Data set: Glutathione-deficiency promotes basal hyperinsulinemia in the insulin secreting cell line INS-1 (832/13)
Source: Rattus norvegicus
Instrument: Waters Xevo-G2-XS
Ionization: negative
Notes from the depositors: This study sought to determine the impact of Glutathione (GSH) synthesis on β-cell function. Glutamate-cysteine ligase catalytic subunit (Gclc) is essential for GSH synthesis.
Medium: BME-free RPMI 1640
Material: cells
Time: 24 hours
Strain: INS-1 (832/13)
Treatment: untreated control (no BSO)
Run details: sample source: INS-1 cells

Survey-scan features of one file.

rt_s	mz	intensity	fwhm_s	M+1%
422	485.108	1.8e4	2	19
422	727.993	9.3e3	3	23
422	111.018	7.5e3	3	-
422	362.004	7.1e3	4	-
422	303.035	6.6e4	3	24
422	494.047	4.4e4	3	14
422	482.956	3.3e4	3	10
423	1010.081	2.9e4	3	27
423	202.071	2.7e4	4	10
423	635.064	2.2e4	3	19
423	704.041	9.1e3	2	22
423	405.151	7.5e3	3	21
423	748.007	7.4e3	3	21
423	806.998	7.2e4	2	17
423	384.984	5.7e4	4	9
423	606.764	4.8e4	3	-
423	607.957	4.7e4	3	-
423	607.337	4.2e4	4	-
423	612.097	1.5e4	2	-
423	617.054	1.0e4	5	35
423	666.039	7.9e3	4	27
423	684.318	7.1e3	3	-
423	762.031	7.1e3	4	30
423	709.031	5.8e3	5	-
423	403.198	5.7e4	2	4
423	809.156	3.8e4	2	26
423	612.326	2.2e4	2	-
423	611.058	1.8e4	2	-
423	403.361	1.5e4	2	-
423	300.354	1.2e4	2	-
423	609.194	7.7e3	3	-
423	609.328	6.3e3	2	-
423	644.032	5.8e3	4	-
424	837.401	1.4e4	3	85
424	710.048	1.4e4	4	28
424	333.058	4.0e4	4	9
424	954.059	2.0e4	2	31
424	464.951	1.3e4	2	-
424	642.894	1.2e4	2	-
424	441.970	1.1e4	2	33
424	952.094	7.9e3	3	22
425	239.173	3.6e4	2	-
425	158.924	2.4e4	2	-
425	260.872	2.1e4	3	-
425	240.895	1.7e4	2	-
425	293.134	1.3e4	5	-
425	584.909	8.9e3	3	-
425	298.859	7.9e3	2	-
425	316.868	6.4e3	2	-
425	220.879	6.2e3	2	-
425	540.930	5.8e3	3	-
426	421.202	8.4e4	3	-
426	707.031	4.3e4	3	-
426	323.356	4.0e4	3	-
426	421.369	3.6e4	2	-
426	345.010	1.2e4	3	-
426	748.990	5.8e3	3	35
426	671.010	5.3e4	3	20
426	689.021	2.8e4	3	23
426	607.528	1.8e4	2	-
426	306.048	1.5e4	2	-
426	211.000	1.2e4	3	-
426	460.999	5.8e3	3	-
426	129.018	4.0e4	2	5
426	647.323	3.7e4	2	-
426	173.008	3.2e4	2	8
426	526.107	1.6e4	4	21
426	522.980	1.2e4	3	-
426	111.007	1.1e4	2	-
426	85.028	1.0e4	2	-
427	584.267	2.3e4	3	60
427	478.991	9.9e3	2	-
427	280.022	9.8e3	4	-
427	833.751	9.4e3	2	141
427	424.047	6.6e4	1	-
427	1169.547	6.4e4	2	54
427	537.094	3.2e4	2	21
427	294.082	2.8e4	1	13
427	325.183	2.2e4	4	-
427	365.120	2.0e4	1	-
427	580.101	1.6e4	2	23
427	308.097	1.3e4	2	17
427	133.013	1.2e4	3	-
427	535.035	1.0e4	2	18
427	136.963	9.2e3	3	-
427	434.140	8.4e3	2	-
427	191.018	6.8e3	3	-
427	311.168	6.1e3	5	-
427	132.029	5.8e3	2	-
427	604.059	4.0e4	2	19
427	389.050	2.2e4	3	-
427	487.098	1.7e4	2	18
427	547.121	5.8e3	2	-
428	416.028	6.7e3	2	-
428	619.072	6.6e3	3	-
428	98.955	1.3e4	2	-
428	374.847	6.4e3	1	-
428	174.946	7.6e4	18	-
428	240.895	4.0e4	8	-
428	406.092	3.5e4	3	15
428	154.027	1.8e4	3	-
428	306.075	1.6e4	3	-
428	220.879	1.3e4	2	-
428	585.322	6.7e3	1	-
428	252.003	5.7e3	3	-
428	542.928	2.5e4	2	16
429	239.173	5.2e4	9	-
429	471.904	2.5e4	2	9
429	394.846	1.7e4	7	10
429	220.882	1.4e4	5	-
429	691.801	1.1e4	3	-
429	386.833	1.1e4	3	-
429	338.916	1.0e4	6	14
429	505.988	6.4e3	7	-
429	360.816	5.8e3	3	-
429	652.757	7.7e4	3	8
429	474.812	6.0e4	3	9
429	436.825	5.0e4	3	-
429	426.817	4.8e4	3	18
429	376.837	4.2e4	4	-
429	336.873	4.0e4	3	-
429	358.825	2.2e4	3	9
429	279.950	1.6e4	4	-
429	335.878	1.5e4	3	-
429	496.786	1.4e4	3	21
429	156.935	1.2e4	7	-
429	299.858	1.2e4	3	-
429	516.857	1.2e4	2	-
429	320.904	9.9e3	3	-
429	447.795	9.6e3	3	35
429	427.316	7.1e3	3	15
429	576.758	5.5e3	3	-
429	554.780	8.7e4	3	8
429	418.882	7.0e4	3	14
429	177.177	5.5e4	5	-
429	415.217	5.3e4	3	-
429	198.917	3.8e4	6	-
429	438.792	2.2e4	3	-
429	218.890	2.2e4	4	-
429	444.951	2.2e4	3	12
429	317.868	1.9e4	3	-
429	237.901	1.6e4	5	-
429	456.801	1.4e4	3	16
429	300.858	1.2e4	3	-
429	267.880	1.1e4	4	-
429	656.727	8.8e3	3	20
429	281.848	8.5e3	3	-
429	416.311	7.4e3	2	-
429	377.832	7.4e3	3	-
429	400.872	6.9e3	3	-
429	416.061	6.7e3	2	-
429	79.547	6.4e3	3	-
429	180.971	6.3e3	4	-
430	216.928	3.6e4	5	-
430	218.893	2.1e4	3	-
430	600.559	1.1e4	2	-
430	498.848	1.0e4	3	-
430	536.767	9.6e3	3	25
430	698.285	8.6e3	2	-
430	282.846	7.3e3	3	-
430	918.189	7.1e3	2	35
430	80.962	6.9e3	6	-
430	299.650	5.8e3	2	40
430	259.024	2.9e4	3	-
430	232.925	7.2e3	3	-
431	649.828	1.5e4	3	-
431	241.013	6.6e3	3	-
431	497.101	4.5e4	2	18
431	300.049	1.6e4	3	10
431	396.835	8.6e3	3	-
431	426.941	7.7e3	2	-
431	699.356	7.1e3	3	33
431	551.850	6.7e3	3	-
431	411.915	6.1e3	2	-
431	527.904	7.4e4	3	8
431	290.088	7.0e4	2	-
431	509.987	4.8e4	3	15
431	318.862	4.3e4	2	-
431	331.949	2.3e4	2	10
431	271.984	1.6e4	2	-
431	429.927	1.5e4	3	-
431	491.975	1.5e4	2	17
431	569.861	1.4e4	3	18
431	482.958	1.2e4	3	11
431	340.907	9.9e3	2	-
431	349.964	9.9e3	3	-
431	313.940	9.5e3	3	-
431	220.879	7.6e3	7	-
431	480.980	6.9e3	2	-
431	640.962	6.7e3	2	-
432	370.051	2.8e4	2	13
432	613.390	2.5e4	2	-
432	192.017	2.3e4	3	-
432	112.050	2.0e4	2	-
432	367.971	1.8e4	3	11
432	329.986	1.6e4	3	-
432	421.065	1.4e4	2	-
432	447.937	1.4e4	3	-
432	349.959	8.7e3	2	-
432	210.027	6.7e4	3	5
